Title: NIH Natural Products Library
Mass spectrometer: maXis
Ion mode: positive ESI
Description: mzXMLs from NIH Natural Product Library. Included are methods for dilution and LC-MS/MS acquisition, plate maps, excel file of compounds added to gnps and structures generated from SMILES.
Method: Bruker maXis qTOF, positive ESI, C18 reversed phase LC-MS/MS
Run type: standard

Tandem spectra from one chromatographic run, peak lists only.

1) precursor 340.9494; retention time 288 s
strong [25-100%]: m/z 108.0221, 166.0279, 196.0547, 197.1309, 199.0974, 224.0475, 225.0539, 226.0516, 240.2322, 241.2397, 252.0466, 253.0480, 254.0613, 282.0513, 283.0568
medium [5-25%]: m/z 134.0172, 285.1844, 311.0651

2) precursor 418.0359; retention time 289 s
strong [25-100%]: m/z 161.0143, 206.0458, 208.9011, 241.0277, 260.0488, 261.0513, 262.0586, 263.0473, 263.0781, 275.0687, 287.0866, 288.0789, 299.2585, 302.0884, 320.0628, 332.1492, 355.8556, 390.1412

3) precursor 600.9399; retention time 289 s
strong [25-100%]: m/z 146.0252, 147.0268, 215.0858, 258.0793, 259.0872, 311.0535, 321.0450, 322.0491, 486.0556, 500.2071
medium [5-25%]: m/z 145.9437, 155.1366, 230.0838, 233.0853, 324.0452, 342.0561, 393.9864, 456.0979

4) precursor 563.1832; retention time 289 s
strong [25-100%]: m/z 196.8710, 198.1213, 230.1139, 234.9088, 240.9164, 262.0843, 294.1060, 295.7740, 314.1052, 316.1013, 336.1547, 398.9648, 442.9198, 452.1913, 464.2135, 465.1488, 489.3123, 494.0713

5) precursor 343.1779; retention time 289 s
strong [25-100%]: m/z 224.0453, 225.0516, 239.2419, 240.2312, 241.2363, 253.0504, 282.0505, 283.0594, 341.0636
medium [5-25%]: m/z 108.0221, 134.0379, 141.0634, 147.0831, 195.0489, 196.0534, 200.0336, 226.0561, 246.9123

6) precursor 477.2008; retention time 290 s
strong [25-100%]: m/z 250.1741
medium [5-25%]: m/z 132.0865, 180.9859, 185.0109, 199.8929, 249.1503, 250.2101, 251.1791, 251.2249, 252.1500, 253.0041, 262.9001, 283.0540, 334.9261, 352.8807, 380.9808, 419.2644, 443.0120

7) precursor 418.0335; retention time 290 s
strong [25-100%]: m/z 123.9093, 189.1131, 222.0314, 223.0398, 224.0050, 235.1468, 249.0467, 261.0575, 262.0714, 263.0615, 270.0606, 273.0551, 289.0824, 290.0922, 297.2408, 330.1210, 331.1524, 332.1472

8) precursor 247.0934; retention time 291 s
strong [25-100%]: m/z 98.0057, 136.0849, 145.0458, 212.9099, 219.0875, 231.0448, 235.0767, 238.0460
medium [5-25%]: m/z 214.1198

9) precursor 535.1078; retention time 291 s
strong [25-100%]: m/z 112.0768, 155.1174, 183.1154, 200.1430, 238.1565, 304.2026, 305.2026, 387.2397, 435.2458
medium [5-25%]: m/z 105.0684, 184.1127, 193.1351, 195.1129, 250.1945, 286.1566, 306.2033, 402.2234, 438.1119

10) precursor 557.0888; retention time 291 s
strong [25-100%]: m/z 457.2227, 458.2294
medium [5-25%]: m/z 117.0873, 250.1850, 277.0226, 300.8340, 326.1881, 359.7558, 424.1978, 449.0938, 458.1104, 459.2187, 460.2342, 473.2234, 476.0636, 476.7586, 491.3044, 547.8230

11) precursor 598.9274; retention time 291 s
strong [25-100%]: m/z 146.0255, 206.0572, 258.0798, 267.0486, 268.0399, 271.8954, 286.0186, 293.0443, 314.0453, 323.0464, 350.0599, 352.0811, 376.2215, 397.0550, 411.0894, 440.0912, 442.0910, 497.1636

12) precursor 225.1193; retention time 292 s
strong [25-100%]: m/z 101.1135, 101.9498, 143.1184, 209.0191
medium [5-25%]: m/z 100.1134, 110.9774, 111.0004, 144.1170, 153.0268
